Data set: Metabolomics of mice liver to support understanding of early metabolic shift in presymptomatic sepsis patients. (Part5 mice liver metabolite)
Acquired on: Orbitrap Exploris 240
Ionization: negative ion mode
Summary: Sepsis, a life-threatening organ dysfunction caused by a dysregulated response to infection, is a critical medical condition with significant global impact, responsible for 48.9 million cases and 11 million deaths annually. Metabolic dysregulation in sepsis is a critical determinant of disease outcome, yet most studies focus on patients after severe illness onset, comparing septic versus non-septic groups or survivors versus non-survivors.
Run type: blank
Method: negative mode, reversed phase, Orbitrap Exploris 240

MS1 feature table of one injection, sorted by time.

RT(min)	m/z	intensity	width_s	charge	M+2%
6.32	295.881	4.7e4	8	-	-
6.32	280.825	2.3e4	50	-	-
6.33	111.020	2.5e4	40	-	-
6.33	145.923	2.2e4	17	-	-
6.35	121.029	4.2e4	6	-	-
6.35	143.865	3.7e4	62	-	-
6.35	181.853	2.4e4	6	-	-
6.35	244.849	2.3e4	26	-	-
6.35	166.833	2.2e4	11	-	-
6.37	165.019	4.4e4	6	-	-
6.37	176.979	3.2e4	77	-	-
6.37	147.947	2.6e4	11	-	-
6.37	200.851	2.4e4	60	-	-
6.39	211.831	2.7e4	37	-	-
6.39	257.857	2.6e4	20	-	-
6.40	232.840	2.6e4	44	-	-
6.40	172.894	2.3e4	5	-	-
6.41	242.852	6.5e4	60	-	-
6.41	218.817	4.0e4	30	-	-
6.44	142.914	6.3e4	6	-	-
6.44	220.814	3.5e4	50	-	-
6.44	275.824	3.1e4	34	-	-
6.44	342.824	2.3e4	16	-	-
6.44	273.881	2.3e4	50	-	-
6.45	242.887	8.4e4	81	-	-
6.45	269.877	6.3e4	12	-	-
6.45	171.879	5.4e4	84	-	-
6.45	203.844	3.8e4	77	-	-
6.45	302.874	2.7e4	61	-	-
6.45	228.897	2.3e4	34	-	-
6.46	213.964	7.4e4	3	-	-
6.47	599.717	2.8e4	72	-	-
6.47	341.804	2.3e4	9	-	-
6.48	269.975	5.9e4	4	-	-
6.48	195.837	3.0e4	48	-	-
6.50	136.872	4.0e4	61	-	-
6.51	222.985	3.0e4	48	-	-
6.51	522.775	2.3e4	15	-	-
6.52	257.049	4.5e4	3	-	-
6.52	218.868	3.2e4	37	-	-
6.54	556.720	4.2e4	48	-	-
6.54	724.702	3.6e4	32	-	-
6.54	365.884	2.3e4	27	-	-
6.54	483.792	2.2e4	25	-	-
6.55	203.074	2.6e4	10	-	-
6.55	480.811	2.2e4	25	-	-
6.58	420.789	2.8e4	8	-	-
6.58	679.705	2.4e4	15	-	-
6.59	193.857	6.6e4	25	-	-
6.59	157.863	4.3e4	81	-	-
6.59	124.891	2.5e4	25	-	-
6.61	102.934	6.6e4	37	-	-
6.61	303.926	3.5e4	11	-	-
6.62	283.856	9.3e4	81	-	-
6.62	240.872	8.6e4	93	-	-
6.62	271.874	4.2e4	27	-	-
6.62	293.897	2.8e4	8	-	-
6.62	199.851	2.5e4	57	-	-
6.64	89.941	2.2e4	8	-	-
6.65	134.875	4.0e4	101	-	-
6.65	321.841	2.4e4	59	-	-
6.65	214.926	2.2e4	5	-	-
6.66	269.838	3.7e4	20	-	-
6.66	294.880	3.4e4	76	-	-
6.66	159.066	3.3e4	4	-	-
6.67	159.897	1.1e5	62	-	-
6.67	235.858	1.0e5	66	-	-
6.67	88.933	2.7e4	49	-	-
6.67	212.921	2.3e4	15	-	-
6.68	191.855	2.5e4	30	-	-
6.69	214.867	8.3e4	42	-	-
6.69	191.860	6.4e4	20	-	-
6.69	216.864	6.2e4	41	-	-
6.69	186.853	3.8e4	38	-	-
6.69	216.870	3.7e4	44	-	-
6.69	294.841	3.1e4	29	-	-
6.69	281.863	2.9e4	46	-	-
6.69	237.873	2.8e4	26	-	-
6.69	331.906	2.6e4	5	-	-
6.69	217.871	2.4e4	15	-	-
6.69	275.824	2.3e4	12	-	-
6.71	219.951	4.4e4	40	-	-
6.71	159.878	3.0e4	53	-	-
6.71	244.884	2.3e4	14	-	-
6.72	297.827	8.7e4	75	-	-
6.73	747.692	2.7e4	23	-	-
6.73	159.860	2.7e4	85	-	-
6.73	341.935	2.3e4	6	-	-
6.74	324.835	4.1e4	41	-	-
6.74	205.883	3.8e4	79	-	-
6.75	121.030	6.1e4	5	-	-
6.75	207.012	4.8e4	3	-	-
6.75	472.761	2.6e4	39	-	-
6.76	185.875	7.5e4	75	-	-
6.76	195.904	3.9e4	29	-	-
6.76	195.855	3.5e4	32	-	-
6.76	522.776	2.4e4	12	-	-
6.77	227.902	3.1e4	72	-	-
6.77	124.886	2.3e4	19	-	-
6.79	327.831	4.1e4	44	-	-
